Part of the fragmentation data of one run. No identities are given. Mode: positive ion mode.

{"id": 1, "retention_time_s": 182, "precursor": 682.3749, "mass": [73.0260,80.0515,87.0410,89.0564,102.0634,117.0862,124.0755,131.0646,133.0804,134.0838,144.0710,146.0880,155.0926,166.0829,175.0869,177.1045,178.1087,188.0951,210.1069,221.1292,265.1530,679.3396], "I": [9,9,11,59,26,5,28,6,100,6,19,14,12,18,5,46,5,10,6,11,4,4]}

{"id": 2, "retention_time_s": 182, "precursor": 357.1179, "mass": [129.0641,137.0542,145.0586,151.0329,157.0583,159.0740,173.0522,174.0589,187.0674,189.0829,190.0548,205.0770,215.0613,219.0716,233.0711,234.0737,251.0957,279.0896,296.0914,297.0972,311.1149,312.1180], "I": [9,12,16,87,13,11,33,11,11,14,19,41,13,10,100,11,10,18,47,13,74,15]}

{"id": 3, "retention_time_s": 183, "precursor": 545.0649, "mass": [73.0273,80.0531,87.0425,89.0581,90.0612,102.0654,124.0779,131.0663,133.0829,134.0864,144.0735,146.0905,155.0955,166.0862,168.1033,177.1084,221.1338,437.2253,481.2509,525.2758,543.2830,543.5328], "I": [27,17,15,87,5,34,31,5,100,7,11,12,7,7,4,39,7,4,4,4,6,5]}

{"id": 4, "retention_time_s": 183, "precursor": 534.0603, "mass": [73.0271,80.0532,87.0423,89.0581,90.0615,102.0656,117.0883,124.0780,131.0667,133.0830,134.0858,144.0737,146.0900,155.0953,166.0860,177.1080,221.1327,437.2267,481.2511,525.2743,532.2754,532.5259], "I": [28,19,14,87,5,37,5,32,6,100,5,11,13,6,6,41,8,5,5,5,4,4]}

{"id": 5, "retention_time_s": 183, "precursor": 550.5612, "mass": [73.0273,80.0534,87.0423,89.0581,102.0655,124.0778,131.0659,133.0829,134.0866,144.0735,146.0903,155.0952,166.0861,168.1036,177.1081,188.0988,221.1333,349.1759,393.2005,437.2258,481.2505,525.2741], "I": [19,16,13,83,32,29,6,100,6,24,15,5,16,6,49,8,11,7,8,9,9,10]}

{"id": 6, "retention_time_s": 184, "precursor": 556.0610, "mass": [73.0273,80.0531,87.0421,89.0580,90.0616,102.0655,111.0706,117.0885,124.0778,131.0671,133.0827,134.0863,144.0737,146.0905,155.0951,166.0863,177.1080,221.1325,481.2516,525.2740,554.2890,554.5388], "I": [23,17,15,80,4,33,4,4,32,5,100,7,11,13,6,7,41,7,4,4,5,4]}

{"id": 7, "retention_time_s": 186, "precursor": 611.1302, "mass": [73.0303,80.0564,87.0462,89.0618,90.0650,102.0698,111.0751,117.0934,124.0830,131.0721,133.0885,134.0919,144.0795,146.0965,155.1020,166.0931,168.1100,177.1154,178.1194,180.1052,188.1070,221.1425], "I": [20,17,16,76,4,36,4,5,37,6,100,7,10,16,9,6,5,40,3,7,3,8]}

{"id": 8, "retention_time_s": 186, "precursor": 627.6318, "mass": [73.0304,80.0565,87.0461,89.0618,102.0697,124.0829,131.0726,133.0885,134.0920,144.0797,146.0965,155.1023,166.0931,168.1100,177.1155,188.1066,221.1425,393.2169,437.2439,481.2708,525.2987,613.3505], "I": [14,12,13,68,30,32,6,100,6,22,16,6,14,6,49,8,12,6,7,7,6,7]}

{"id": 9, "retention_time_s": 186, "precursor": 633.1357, "mass": [73.0305,80.0565,87.0461,89.0618,90.0649,102.0698,111.0752,117.0933,124.0831,131.0726,133.0885,134.0917,144.0796,146.0965,155.1019,166.0932,168.1100,175.0989,177.1154,178.1193,188.1068,221.1423], "I": [15,14,15,67,3,33,3,5,36,6,100,7,8,16,10,6,5,4,41,3,3,8]}

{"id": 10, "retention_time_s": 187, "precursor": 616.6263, "mass": [73.0302,80.0564,87.0459,89.0619,102.0699,124.0834,133.0884,134.0919,144.0798,146.0966,155.1018,166.0938,168.1105,177.1154,180.1053,221.1422,393.2170,437.2438,481.2691,525.2980,540.0172,613.3505], "I": [17,18,14,79,37,37,100,6,19,18,9,14,7,45,7,12,6,6,7,7,11,7]}

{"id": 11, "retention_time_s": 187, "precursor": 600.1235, "mass": [73.0304,80.0564,87.0463,89.0618,90.0658,102.0699,111.0752,115.0785,117.0926,124.0832,131.0727,133.0885,134.0924,144.0797,146.0964,155.1023,159.1044,166.0933,168.1104,175.1003,177.1156,221.1429], "I": [18,17,23,87,3,44,5,5,8,33,7,100,7,7,21,11,3,6,6,6,45,5]}

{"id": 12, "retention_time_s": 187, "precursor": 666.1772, "mass": [73.0319,80.0583,87.0480,89.0636,90.0669,102.0719,111.0775,113.0642,117.0957,124.0857,131.0751,133.0912,134.0947,144.0828,146.0997,155.1050,166.0965,168.1134,175.1030,177.1191,178.1223,221.1469], "I": [15,13,15,67,3,33,3,4,5,37,6,100,7,7,17,12,5,5,4,43,3,8]}

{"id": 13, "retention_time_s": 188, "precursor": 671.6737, "mass": [73.0319,80.0581,87.0477,89.0636,102.0718,117.0957,124.0856,131.0751,133.0912,134.0948,144.0826,146.0996,155.1052,166.0967,168.1133,175.1027,177.1191,188.1106,221.1467,393.2246,437.2523,481.2805], "I": [14,13,15,68,33,6,34,7,100,6,18,18,8,11,6,5,46,6,10,5,5,5]}

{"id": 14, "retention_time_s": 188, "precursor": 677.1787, "mass": [73.0318,80.0581,87.0479,89.0636,90.0671,102.0719,111.0773,113.0645,117.0960,124.0857,131.0755,133.0912,134.0948,144.0827,146.0996,155.1051,166.0967,168.1136,175.1025,177.1191,178.1224,221.1470], "I": [13,13,14,62,3,33,3,3,6,36,6,100,6,6,18,12,4,6,5,42,4,8]}

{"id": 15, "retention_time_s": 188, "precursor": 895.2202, "mass": [80.0579,87.0478,89.0637,102.0716,117.0961,124.0854,131.0762,133.0912,134.0950,144.0823,146.0997,155.1054,166.0963,175.1024,177.1192,188.1108,210.1246,221.1475,892.8693,893.2059,893.5396,895.2105], "I": [5,9,40,11,8,18,7,97,5,30,10,8,24,6,49,14,9,15,8,11,10,100]}

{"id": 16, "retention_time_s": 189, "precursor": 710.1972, "mass": [73.0309,80.0571,87.0468,89.0625,90.0660,102.0705,113.0626,117.0942,124.0840,131.0736,133.0894,134.0930,144.0808,146.0976,155.1030,166.0945,168.1112,175.1006,177.1167,178.1202,199.1305,221.1441], "I": [13,13,15,64,4,33,4,7,36,7,100,7,4,18,13,3,6,5,42,3,3,8]}

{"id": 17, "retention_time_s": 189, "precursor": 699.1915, "mass": [73.0309,80.0568,87.0469,89.0625,102.0704,111.0758,113.0628,115.0785,117.0939,124.0839,131.0737,133.0894,134.0926,144.0810,146.0975,155.1030,168.1113,175.1013,177.1167,178.1197,199.1302,221.1442], "I": [14,14,15,62,35,3,3,3,6,41,7,100,7,4,19,14,6,5,40,4,3,7]}

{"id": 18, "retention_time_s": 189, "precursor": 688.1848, "mass": [73.0309,80.0569,87.0468,89.0625,102.0704,111.0757,113.0630,117.0943,124.0840,131.0737,133.0894,134.0926,144.0802,146.0975,155.1026,159.1063,168.1114,175.1008,177.1166,178.1196,199.1298,221.1435], "I": [15,13,15,62,37,4,4,6,41,7,100,7,3,20,13,3,5,4,41,4,3,7]}

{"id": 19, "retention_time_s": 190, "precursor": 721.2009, "mass": [73.0309,80.0570,87.0468,89.0625,90.0658,102.0704,113.0627,117.0943,124.0841,131.0737,133.0895,134.0929,144.0808,146.0976,155.1030,159.1060,168.1109,175.1009,177.1168,178.1200,199.1307,221.1441], "I": [12,11,14,58,3,33,4,7,38,7,100,7,4,19,14,3,6,6,41,3,3,8]}

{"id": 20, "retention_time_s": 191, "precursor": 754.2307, "mass": [73.0314,80.0576,87.0475,89.0631,102.0712,111.0770,113.0638,117.0952,124.0850,131.0748,133.0905,134.0940,144.0818,146.0987,155.1042,159.1068,168.1126,175.1022,177.1181,178.1215,199.1320,221.1460], "I": [12,11,16,59,32,3,4,7,38,7,100,7,3,20,14,3,6,6,43,3,4,8]}

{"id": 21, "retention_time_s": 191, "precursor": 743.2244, "mass": [73.0313,80.0578,87.0474,89.0632,102.0713,113.0636,115.0795,117.0949,124.0850,131.0749,133.0905,134.0940,144.0819,146.0987,155.1043,159.1071,168.1127,175.1023,177.1181,178.1213,199.1316,221.1456], "I": [11,12,14,60,31,4,3,6,39,7,100,6,3,20,13,3,6,6,40,4,4,9]}

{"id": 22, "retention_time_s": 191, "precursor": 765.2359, "mass": [73.0315,80.0577,87.0474,89.0631,102.0713,111.0768,113.0635,117.0951,124.0849,131.0747,133.0904,134.0939,144.0816,146.0987,155.1043,159.1067,168.1125,175.1020,177.1182,178.1215,199.1319,221.1457], "I": [10,11,15,56,31,3,4,6,38,8,100,7,3,20,14,3,7,6,44,4,4,8]}

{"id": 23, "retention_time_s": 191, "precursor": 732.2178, "mass": [73.0312,80.0577,87.0474,89.0630,90.0667,102.0712,111.0765,113.0638,117.0944,124.0848,131.0747,133.0905,134.0932,146.0985,155.1042,159.1070,168.1120,175.1019,177.1179,178.1210,199.1322,221.1457], "I": [12,14,16,60,3,37,3,4,5,39,7,100,7,19,16,3,7,6,40,4,4,8]}

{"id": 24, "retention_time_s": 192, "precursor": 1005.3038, "mass": [80.0577,87.0475,89.0631,102.0711,113.0635,117.0949,124.0850,131.0743,133.0903,134.0936,146.0986,155.1043,166.0955,168.1122,175.1021,177.1181,178.1213,190.1255,199.1319,219.1308,221.1458,265.1734], "I": [5,13,46,18,5,7,23,10,100,5,19,14,4,9,10,52,5,4,7,4,14,6]}

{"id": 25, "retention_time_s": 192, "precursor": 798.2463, "mass": [73.0303,80.0564,87.0461,89.0617,102.0697,111.0751,113.0618,115.0776,117.0934,124.0830,131.0725,133.0884,134.0918,146.0963,155.1020,159.1046,168.1098,175.0994,177.1153,178.1187,199.1288,221.1425], "I": [10,11,15,59,31,3,5,3,7,38,8,100,7,21,14,4,8,6,45,4,5,10]}

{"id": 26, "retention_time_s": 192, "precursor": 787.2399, "mass": [73.0302,80.0563,87.0460,89.0617,102.0695,111.0748,113.0615,115.0780,117.0930,124.0829,131.0730,133.0884,134.0917,146.0962,155.1018,159.1047,168.1099,175.0992,177.1152,178.1185,199.1289,221.1423], "I": [11,12,16,59,32,3,5,3,7,38,7,100,6,22,15,3,7,6,43,3,5,9]}

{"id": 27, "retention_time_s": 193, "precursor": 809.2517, "mass": [73.0304,80.0565,87.0459,89.0618,102.0697,113.0621,115.0779,117.0933,124.0831,131.0724,133.0883,134.0918,146.0965,155.1018,159.1043,168.1100,175.0994,177.1153,178.1187,199.1288,221.1421,265.1691], "I": [10,10,15,54,30,5,3,8,38,8,100,6,21,14,3,8,6,47,4,5,10,3]}

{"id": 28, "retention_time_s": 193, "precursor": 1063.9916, "mass": [80.0566,87.0460,89.0618,102.0696,113.0621,117.0934,124.0831,131.0727,133.0884,134.0920,146.0964,155.1020,159.1043,168.1099,175.0996,177.1154,178.1184,190.1239,199.1290,219.1261,221.1425,265.1693], "I": [5,14,46,15,5,10,21,9,100,7,15,13,5,7,12,54,4,5,8,6,15,7]}

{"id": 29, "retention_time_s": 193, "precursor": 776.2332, "mass": [73.0305,80.0564,87.0461,89.0617,102.0696,111.0750,113.0619,115.0774,117.0933,124.0829,131.0725,133.0882,134.0917,146.0965,155.1015,159.1046,168.1100,175.0994,177.1152,178.1188,199.1288,221.1420], "I": [9,10,14,55,35,3,5,3,7,39,8,100,6,20,14,3,8,6,41,5,4,8]}

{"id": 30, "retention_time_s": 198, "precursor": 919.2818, "mass": [73.0270,80.0529,87.0423,89.0579,102.0653,113.0568,117.0881,124.0779,131.0668,133.0828,134.0862,144.0735,146.0907,155.0955,166.0860,168.1031,175.0925,177.1078,178.1118,188.0987,199.1208,221.1331], "I": [5,6,14,51,26,6,8,32,10,100,6,6,20,14,6,11,8,46,4,4,6,13]}

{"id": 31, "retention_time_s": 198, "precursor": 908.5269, "mass": [73.0274,80.0530,87.0424,89.0581,102.0654,113.0569,117.0882,124.0776,131.0668,133.0827,134.0862,144.0732,146.0902,155.0954,166.0866,168.1032,175.0925,177.1078,178.1118,188.0981,199.1203,221.1330], "I": [7,8,13,54,26,6,8,37,12,100,8,6,24,14,6,11,10,53,5,5,7,13]}

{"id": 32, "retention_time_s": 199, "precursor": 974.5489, "mass": [73.0266,87.0411,89.0569,102.0641,113.0556,117.0869,124.0763,131.0655,133.0811,134.0845,144.0717,146.0886,155.0938,159.0956,166.0842,168.1004,175.0896,177.1056,188.0964,199.1180,221.1296,265.1548], "I": [5,14,50,19,5,10,27,10,100,7,11,21,12,6,12,10,10,55,8,6,17,6]}

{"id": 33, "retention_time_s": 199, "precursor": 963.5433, "mass": [73.0262,80.0515,87.0409,89.0570,102.0641,113.0550,117.0866,124.0761,131.0654,133.0810,134.0845,144.0712,146.0883,155.0934,166.0841,168.1009,175.0887,177.1054,188.0964,190.1131,199.1179,221.1302], "I": [5,5,14,50,18,6,8,27,9,100,8,11,16,11,11,8,9,54,7,6,7,16]}

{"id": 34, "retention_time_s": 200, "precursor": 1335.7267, "mass": [87.0422,89.0569,113.0553,117.0876,124.0758,131.0645,133.0809,134.0849,144.0719,155.0943,166.0844,175.0897,177.1056,188.0960,210.1092,219.1128,221.1304,265.1544,1333.3842,1333.7191,1334.0529,1335.7198], "I": [7,28,4,8,5,8,65,6,8,5,11,9,34,7,5,4,12,4,5,6,5,100]}

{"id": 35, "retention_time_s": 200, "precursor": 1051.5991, "mass": [87.0430,89.0583,102.0663,113.0581,117.0893,124.0785,131.0678,133.0836,134.0866,144.0749,146.0913,155.0961,166.0871,168.1037,175.0930,177.1092,188.0999,210.1129,221.1340,232.1264,265.1586,1050.0812], "I": [14,49,14,6,10,18,11,100,6,17,15,8,16,8,8,53,11,8,12,6,5,8]}

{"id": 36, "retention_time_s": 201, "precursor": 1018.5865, "mass": [87.0432,89.0588,102.0658,113.0576,117.0902,124.0785,131.0684,133.0833,134.0874,144.0743,146.0915,155.0958,166.0869,168.1038,175.0924,177.1084,188.0997,210.1124,221.1336,232.1251,1016.8054,1017.0630], "I": [15,44,17,7,7,20,7,100,7,19,21,9,18,9,9,51,15,9,15,10,8,10]}

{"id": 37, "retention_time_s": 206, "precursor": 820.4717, "mass": [87.0437,89.0587,102.0664,124.0787,133.0842,137.0563,144.0747,146.0911,151.0368,153.0526,166.0865,173.0770,177.1088,188.1003,210.1123,221.1333,232.1283,667.2408,668.2473,818.4438,818.6368,818.8463], "I": [9,38,12,20,87,13,19,15,46,100,17,9,40,19,11,10,9,20,9,11,11,15]}

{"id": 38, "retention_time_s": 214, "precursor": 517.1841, "mass": [73.0285,80.0558,87.0438,89.0597,102.0672,108.0212,115.0760,124.0795,133.0856,137.0618,139.0496,144.0772,151.0388,152.0419,166.0898,174.0733,177.1120,181.0667,240.1125,241.0861,333.1137,365.1389], "I": [4,2,2,10,3,1,1,6,11,2,2,2,100,10,2,2,5,1,2,4,1,1]}

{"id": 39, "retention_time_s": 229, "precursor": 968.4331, "mass": [89.0595,102.0681,138.0591,147.0455,151.0396,186.0737,204.0868,309.1083,396.1808,397.1910,410.1945,465.2388,613.2918,670.3604,820.3821,821.3801,822.3962,823.3096,823.4004,824.3993,966.4127,968.4329], "I": [3,3,3,6,4,3,3,3,17,6,3,6,3,3,7,4,100,3,51,13,4,21]}

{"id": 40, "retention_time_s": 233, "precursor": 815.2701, "mass": [89.0611,102.0662,133.0868,146.0934,151.0386,152.0418,153.0546,154.0576,166.0898,177.1132,293.0795,325.1063,326.1104,475.1331,497.1555,498.1647,499.1746,595.3444,662.2074,663.2250,664.2239,815.2672], "I": [9,5,15,6,100,7,59,5,6,8,7,25,5,4,10,6,7,6,8,18,12,11]}

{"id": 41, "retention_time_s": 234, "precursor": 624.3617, "mass": [133.0867,393.9706,413.9761,415.9717,455.9870,475.9929,477.9893,540.0052,541.0101,558.0157,622.0281], "I": [1,2,1,1,2,2,4,11,1,3,100]}

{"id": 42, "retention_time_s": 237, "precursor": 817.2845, "mass": [89.0615,133.0862,137.0593,151.0387,152.0421,153.0545,154.0596,259.0950,301.1057,311.0909,325.1058,327.0853,339.1242,362.1165,497.1613,498.1606,499.1744,500.1791,663.2247,664.2241,665.2333,666.2385], "I": [7,7,9,86,8,100,6,12,10,7,6,14,8,9,18,6,29,9,12,6,13,8]}

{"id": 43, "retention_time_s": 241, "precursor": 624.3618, "mass": [331.9547,351.9619,393.9716,413.9773,415.9728,455.9887,475.9928,477.9897,540.0057,541.0081,558.0161,622.0284], "I": [2,1,3,2,2,2,3,5,12,1,4,100]}

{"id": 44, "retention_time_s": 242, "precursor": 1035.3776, "mass": [137.0599,138.0552,151.0391,152.0429,186.0740,191.0725,204.0854,259.0965,277.0869,293.0796,297.1097,307.0915,308.1055,309.1126,321.1119,325.1085,339.1221,364.1315,366.1394,499.1738,673.2438,1033.3568], "I": [23,23,100,10,8,12,15,10,9,10,25,11,8,15,10,12,17,10,11,10,8,12]}

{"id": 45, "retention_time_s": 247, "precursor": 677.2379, "mass": [89.0598,102.0682,124.0810,133.0860,137.0599,151.0391,166.0903,177.1124,188.1029,221.1367,293.0811,294.0858,319.0960,323.1247,325.1078,326.1104,351.1224,375.1279,417.1317,526.1992,527.2021,677.2346], "I": [24,11,14,32,44,100,11,16,12,11,43,14,35,14,65,18,26,11,12,34,19,39]}

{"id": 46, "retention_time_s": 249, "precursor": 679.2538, "mass": [131.0498,133.0860,137.0595,151.0392,153.0543,159.0434,163.0763,191.0700,293.0805,297.1130,325.1073,337.1436,351.1581,363.1212,364.1311,365.1359,525.1882,526.1977,527.2059,528.2074,677.2385,679.2480], "I": [12,16,72,98,23,13,13,19,20,32,29,29,33,16,100,29,13,31,43,14,23,15]}

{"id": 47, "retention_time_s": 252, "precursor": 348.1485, "mass": [122.0357,131.0485,137.0599,138.0632,145.0652,145.1006,147.9837,159.0807,160.9889,163.0746,165.9968,173.0960,179.0007,197.0091,205.1226,206.1249,216.0377,240.0809,270.0795,271.0957,283.0304,337.0705], "I": [12,7,100,11,9,16,8,7,15,14,7,57,15,6,66,17,6,7,6,8,6,7]}

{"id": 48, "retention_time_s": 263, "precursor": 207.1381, "mass": [79.0552,91.0533,94.0436,105.0733,117.0687,122.0376,123.0437,124.0481,137.0599,138.0640,147.9817,151.0060,158.0288,160.9915,161.9938,164.9848,165.9930,179.0026,180.0064,181.0179,197.0135,202.0140], "I": [5,5,5,7,5,13,83,9,61,11,5,10,5,100,7,6,6,50,4,7,29,5]}

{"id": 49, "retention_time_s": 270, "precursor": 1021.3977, "mass": [137.0604,151.0395,203.1037,205.1249,217.0807,240.1339,259.0958,309.1551,325.1063,329.1061,335.1317,337.1430,338.1427,339.1270,349.1395,363.1193,497.1590,499.1720,526.1789,622.0372,1003.3796,1004.4023], "I": [18,100,10,10,6,7,16,6,8,6,7,17,8,10,7,6,28,11,7,6,6,7]}

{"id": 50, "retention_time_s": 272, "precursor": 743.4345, "mass": [89.0612,102.0667,133.0860,137.0597,144.0763,151.0380,155.1001,177.1120,188.1032,221.1396,497.9020,740.0115,740.1937,740.4247,740.6221,743.4340], "I": [20,7,24,7,5,5,7,29,8,6,6,13,6,6,12,100]}

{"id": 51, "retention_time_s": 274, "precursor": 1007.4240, "mass": [137.0601,151.0399,151.0732,152.0424,204.0840,205.1233,217.1216,259.0974,335.1250,337.1447,338.1467,339.1259,339.1526,341.1734,349.1381,359.1230,377.1360,483.1785,484.1884,485.1877,1005.4019,1007.4279], "I": [27,100,8,9,8,11,9,24,7,43,22,7,8,6,6,5,9,34,9,5,6,7]}

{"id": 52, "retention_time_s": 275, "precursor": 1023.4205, "mass": [137.0593,138.0557,151.0387,152.0430,203.1063,204.0877,259.0951,274.0963,325.1061,339.1216,343.1522,359.1252,363.1560,366.1404,497.1557,498.1644,681.2330,689.2290,871.3541,872.3744,1005.4025,1023.4065], "I": [7,8,100,7,6,9,11,6,8,6,7,7,9,9,33,18,6,5,8,8,5,6]}

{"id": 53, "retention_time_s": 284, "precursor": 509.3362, "mass": [89.0609,102.0685,126.0908,151.0391,151.0774,159.0792,165.0908,189.0929,203.1071,219.1798,293.1888,299.1223,308.2597,321.1208,328.1918,329.1939,383.2453,384.2545,385.2576,386.2624,507.3193,509.3365], "I": [3,2,2,2,3,2,2,2,4,3,2,2,2,2,7,2,19,100,25,4,3,16]}

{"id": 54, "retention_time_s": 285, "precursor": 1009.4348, "mass": [137.0585,151.0391,152.0414,165.0915,203.1059,205.1219,207.1405,217.1225,259.1057,325.1089,335.1283,337.1439,339.1721,347.1297,359.1283,483.1801,484.1852,485.1847,511.1691,513.1987,885.3832,991.4228], "I": [13,100,10,9,15,23,10,14,10,9,9,9,7,9,10,64,21,11,7,7,8,8]}

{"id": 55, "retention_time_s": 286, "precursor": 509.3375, "mass": [133.0859,137.0605,144.0762,151.0729,165.0915,166.0882,171.0840,177.0898,203.1060,219.1736,241.1313,290.1636,299.1297,328.1886,329.1926,330.2026,383.2444,384.2538,385.2572,386.2479,507.3185,509.3349], "I": [4,9,3,4,3,2,2,2,6,3,3,2,3,8,3,2,15,100,34,3,4,12]}

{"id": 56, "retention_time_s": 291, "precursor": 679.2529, "mass": [89.0611,102.0684,124.0824,133.0866,137.0619,144.0767,151.0385,166.0924,177.1113,188.1021,261.0919,275.1075,293.1180,310.1202,311.1248,325.1435,326.1465,403.1555,527.2010,677.3787,677.6351,679.2588], "I": [10,5,5,9,8,5,28,5,7,5,10,6,10,14,5,100,19,7,12,10,5,6]}

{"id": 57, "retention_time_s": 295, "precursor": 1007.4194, "mass": [89.0642,137.0590,151.0387,151.0725,152.0364,175.1141,205.1225,259.0979,292.0955,309.1134,337.1436,338.1503,339.1574,347.1285,349.1435,377.1453,483.1779,484.1830,499.1728,663.2150,1005.4078,1007.4090], "I": [7,33,100,11,7,7,24,10,7,10,29,17,8,8,10,8,40,13,8,7,9,7]}

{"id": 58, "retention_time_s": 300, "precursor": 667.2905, "mass": [89.0605,102.0675,124.0812,133.0862,135.0428,137.0598,144.0773,151.0399,151.0751,159.0823,165.0908,177.1137,191.1047,203.1069,205.1204,227.2000,307.0971,323.2721,326.1163,339.1207,341.2841,657.3619], "I": [40,22,20,88,28,100,20,25,97,46,38,27,20,48,24,28,26,30,44,45,21,20]}

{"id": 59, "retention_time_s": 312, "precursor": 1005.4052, "mass": [137.0606,151.0388,151.0748,152.0450,203.1058,205.1205,217.1248,259.0982,325.1058,325.1396,337.1434,338.1429,339.1311,353.1360,497.1641,498.1655,499.1827,500.1791,501.1817,666.2411,1003.3922,1005.3998], "I": [13,100,9,8,8,13,13,14,11,16,39,11,11,8,9,8,23,7,7,7,13,11]}

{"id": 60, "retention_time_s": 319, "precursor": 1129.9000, "mass": [135.1174,149.1325,163.1484,169.1223,177.1640,191.1802,195.1382,205.1964,209.1540,223.1686,237.1857,245.2269,249.1857,263.2012,277.2167,323.2738,341.2848,342.2884,359.2951,360.2984,361.3020,699.5720], "I": [1,3,2,2,3,2,3,2,2,2,2,3,3,2,2,4,14,4,100,26,3,2]}
